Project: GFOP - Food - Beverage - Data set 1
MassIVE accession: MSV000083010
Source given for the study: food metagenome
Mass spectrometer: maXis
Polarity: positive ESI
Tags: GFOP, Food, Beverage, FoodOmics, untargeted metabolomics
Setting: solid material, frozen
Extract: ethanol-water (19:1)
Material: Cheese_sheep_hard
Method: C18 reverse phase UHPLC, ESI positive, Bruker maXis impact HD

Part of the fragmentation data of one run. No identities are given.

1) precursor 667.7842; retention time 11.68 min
idx	m/z	rel. int.
1	380.2384	2
2	389.2496	3
3	409.2681	3
4	438.2831	4
5	452.2777	2
6	475.2806	2
7	496.8223	3
8	505.3364	2
9	539.3422	2
10	563.3795	2
11	591.3809	2
12	651.4309	4
13	651.7639	5
14	667.7822	100

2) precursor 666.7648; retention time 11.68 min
idx	m/z	rel. int.
1	87.0436	4
2	157.1041	3
3	409.2602	6
4	417.2500	4
5	423.2584	7
6	438.2883	4
7	447.2849	5
8	452.2829	6
9	481.3119	4
10	510.3177	4
11	591.3699	4
12	651.4258	6
13	651.7646	4
14	666.7682	100

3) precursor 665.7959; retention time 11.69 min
idx	m/z	rel. int.
1	380.2514	47
2	417.2435	36
3	438.2885	39
4	447.2885	56
5	467.3045	36
6	481.2971	37
7	505.3307	36
8	510.3138	37
9	533.3307	60
10	591.3763	46
11	651.4338	100
12	651.7802	43

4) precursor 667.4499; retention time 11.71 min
idx	m/z	rel. int.
1	175.1322	3
2	351.2263	2
3	409.2657	3
4	423.2614	3
5	438.2893	3
6	447.2883	3
7	452.2770	2
8	467.8135	2
9	496.3316	2
10	505.3344	2
11	510.3246	2
12	621.4221	2
13	651.7742	3
14	667.4476	100

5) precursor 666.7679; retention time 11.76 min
idx	m/z	rel. int.
1	175.1334	5
2	447.2930	7
3	452.2853	5
4	467.3069	5
5	496.3295	7
6	505.3336	5
7	563.3767	6
8	621.4174	6
9	651.4333	9
10	652.1016	5
11	666.7648	100

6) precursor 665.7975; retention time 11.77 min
idx	m/z	rel. int.
1	87.0434	92
2	136.0593	79
3	291.2208	64
4	311.2946	65
5	409.2655	74
6	438.2847	80
7	447.2904	92
8	496.2708	68
9	496.3242	89
10	563.3760	76
11	621.4165	89
12	651.7692	83
13	663.4683	100

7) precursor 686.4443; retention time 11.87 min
idx	m/z	rel. int.
1	365.2196	6
2	394.2438	4
3	452.2779	5
4	533.3297	3
5	667.7854	4
6	670.7800	5
7	671.1102	3
8	671.4468	4
9	671.7851	4
10	683.4406	5
11	684.4728	3
12	686.4468	100

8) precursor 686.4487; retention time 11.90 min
idx	m/z	rel. int.
1	200.1198	2
2	365.2162	3
3	417.2446	2
4	438.7898	2
5	475.2837	2
6	510.3225	3
7	510.8284	2
8	568.8609	3
9	591.3737	3
10	670.7806	3
11	671.1199	4
12	671.4592	3
13	683.4384	5
14	686.4460	100

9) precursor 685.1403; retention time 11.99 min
idx	m/z	rel. int.
1	380.2509	100
2	438.2935	80
3	447.2916	97
4	671.4615	99
5	683.4438	78

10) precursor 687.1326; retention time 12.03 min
idx	m/z	rel. int.
1	351.2234	2
2	380.2531	2
3	389.2464	2
4	409.2711	4
5	438.2969	2
6	467.8074	2
7	621.4088	2
8	679.4515	2
9	684.4461	2
10	685.3770	3
11	685.4326	15
12	687.1321	100

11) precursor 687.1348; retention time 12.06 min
idx	m/z	rel. int.
1	175.1300	2
2	342.2192	2
3	447.2965	3
4	467.3091	3
5	496.3328	3
6	505.3329	2
7	621.4145	3
8	670.7828	2
9	685.4292	9
10	687.1305	100

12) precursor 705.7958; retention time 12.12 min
idx	m/z	rel. int.
1	686.8022	5
2	690.4619	5
3	705.7975	100

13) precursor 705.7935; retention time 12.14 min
idx	m/z	rel. int.
1	423.2729	6
2	452.2752	5
3	690.1175	5
4	690.7956	6
5	691.1228	4
6	703.5048	4
7	705.7965	100

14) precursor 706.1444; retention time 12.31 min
idx	m/z	rel. int.
1	467.3087	5
2	703.5385	4
3	706.1439	100

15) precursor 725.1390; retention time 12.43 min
idx	m/z	rel. int.
1	452.2824	5
2	481.2988	5
3	510.8323	5
4	685.4373	7
5	706.4832	5
6	709.4799	5
7	709.8071	8
8	725.1439	100

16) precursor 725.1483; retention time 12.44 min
idx	m/z	rel. int.
1	87.0448	5
2	423.2594	5
3	452.2816	7
4	685.3994	5
5	685.4418	4
6	706.1254	5
7	709.4792	9
8	725.1444	100
